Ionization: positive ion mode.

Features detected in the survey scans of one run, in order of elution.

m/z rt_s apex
526.493 1015 3.4e1
647.581 1015 3.1e1
102.095 1015 1.7e1
720.691 1015 1.6e1
576.512 1016 5.8e1
562.495 1016 5.0e1
215.120 1016 3.4e1
600.512 1016 2.6e1
665.639 1016 2.2e1
687.594 1016 1.6e1
608.574 1016 8.2e1
605.550 1016 4.1e1
637.590 1016 3.2e1
642.562 1016 3.0e1
587.487 1016 2.7e1
680.649 1016 2.7e1
539.493 1016 2.6e1
538.499 1017 5.3e1
628.526 1017 3.5e1
561.469 1017 2.4e1
691.620 1017 2.4e1
509.467 1017 2.1e1
616.537 1017 3.9e1
129.992 1017 3.8e1
952.516 1018 4.7e1
441.277 1018 4.4e1
144.984 1018 3.7e1
419.298 1018 2.5e1
599.479 1019 2.3e1
103.964 1019 1.6e1
251.174 1019 8.1e1
254.245 1019 5.5e1
211.168 1019 4.8e1
229.196 1019 4.6e1
591.511 1019 2.7e1
543.422 1019 1.6e1
376.302 1020 8.4e1
431.304 1020 4.7e1
198.188 1020 3.3e1
212.198 1020 3.1e1
268.257 1020 5.1e1
1275.795 1020 5.1e1
175.147 1020 4.4e1
304.296 1020 4.4e1
248.154 1020 2.6e1
242.205 1020 2.1e1
589.492 1021 3.7e1
175.151 1021 3.5e1
793.541 1021 2.2e1
822.478 1021 1.9e1
650.608 1021 7.4e1
614.458 1021 6.8e1
1066.496 1021 4.7e1
975.467 1021 3.6e1
651.621 1021 2.9e1
582.544 1022 5.0e1
593.374 1022 4.3e1
569.411 1022 2.6e1
869.392 1022 2.1e1
1095.472 1022 2.9e1
631.561 1022 2.9e1
587.482 1022 2.6e1
1024.571 1022 2.5e1
544.434 1022 2.0e1
1022.582 1022 1.6e1
565.504 1023 4.6e1
789.455 1023 3.8e1
571.448 1023 2.8e1
1007.508 1023 2.7e1
967.463 1023 2.2e1
995.440 1023 1.9e1
413.254 1023 6.8e1
618.551 1023 6.5e1
568.545 1023 6.3e1
273.160 1023 4.9e1
593.541 1023 3.8e1
642.556 1023 3.2e1
661.584 1023 3.0e1
617.554 1023 2.7e1
566.523 1024 7.7e1
538.495 1024 6.4e1
602.513 1024 5.4e1
368.374 1024 4.3e1
915.387 1024 4.3e1
182.188 1024 2.7e1
665.631 1024 2.7e1
1067.504 1024 2.6e1
629.521 1024 2.5e1
578.527 1024 8.1e1
144.988 1024 5.4e1
605.540 1024 3.9e1
633.568 1024 3.8e1
603.527 1024 3.3e1
584.568 1024 3.2e1
615.531 1024 3.2e1
1103.631 1024 2.8e1
103.963 1024 1.4e1
510.459 1025 3.6e1
229.135 1025 3.1e1
643.544 1025 2.1e1
636.594 1025 7.6e1
552.513 1025 7.4e1
638.605 1025 5.4e1
548.474 1025 5.1e1
588.501 1025 5.0e1
603.518 1025 4.5e1
607.567 1025 4.0e1
537.488 1025 3.5e1
716.637 1025 2.7e1
217.103 1025 2.0e1
732.706 1025 2.0e1
414.252 1025 2.0e1
848.458 1025 2.0e1
610.583 1026 7.1e1
602.527 1026 5.7e1
635.592 1026 4.6e1
706.673 1026 2.6e1
694.449 1026 6.7e1
420.303 1026 5.0e1
129.995 1026 4.2e1
637.606 1026 3.2e1
496.450 1026 2.9e1
102.131 1026 2.6e1
616.542 1027 6.0e1
562.497 1027 5.9e1
644.571 1027 5.1e1
652.625 1027 4.9e1
656.573 1027 4.5e1
539.498 1027 3.6e1
559.463 1027 2.4e1
186.149 1027 2.3e1
701.351 1027 1.5e1
624.597 1027 6.0e1
430.898 1027 3.6e1
511.472 1027 2.2e1
563.495 1028 4.2e1
854.383 1028 4.2e1
595.568 1028 4.1e1
692.650 1028 4.0e1
508.453 1028 3.5e1
102.097 1028 1.8e1
582.556 1028 7.5e1
954.530 1028 5.2e1
601.497 1028 3.7e1
146.983 1028 3.1e1
590.529 1029 7.0e1
702.628 1029 4.7e1
561.466 1029 3.6e1
586.492 1029 3.2e1
741.816 1029 1.8e1
582.562 1029 7.4e1
610.575 1029 6.6e1
522.466 1029 5.0e1
430.892 1029 4.5e1
637.613 1029 4.1e1
496.462 1029 3.1e1
687.614 1029 3.0e1
509.447 1029 2.6e1
632.567 1030 7.0e1
588.506 1030 5.1e1
597.571 1030 4.1e1
685.154 1030 4.1e1
661.602 1030 3.4e1
546.468 1030 3.2e1
1001.440 1030 1.9e1
664.620 1030 7.0e1
650.612 1030 7.0e1
684.158 1030 4.8e1
551.499 1030 4.3e1
549.478 1030 3.4e1
827.351 1030 2.2e1
699.174 1030 1.6e1
636.603 1031 7.2e1
550.496 1031 7.0e1
638.612 1031 6.4e1
642.560 1031 4.3e1
628.549 1031 3.2e1
523.466 1031 3.0e1
571.562 1031 1.9e1
652.621 1031 7.0e1
690.637 1031 5.6e1
628.534 1031 4.4e1
623.593 1031 4.2e1
102.133 1031 3.7e1
698.608 1031 3.1e1
535.463 1031 3.0e1
698.168 1031 2.1e1
726.622 1031 2.1e1
701.618 1031 2.0e1
575.366 1031 1.8e1
507.438 1031 1.7e1
452.385 1031 1.5e1
634.840 1031 1.4e1
568.546 1032 6.6e1
572.471 1032 3.4e1
498.473 1032 3.3e1
393.280 1032 2.2e1
538.499 1032 6.5e1
554.521 1032 6.0e1
540.516 1032 5.2e1
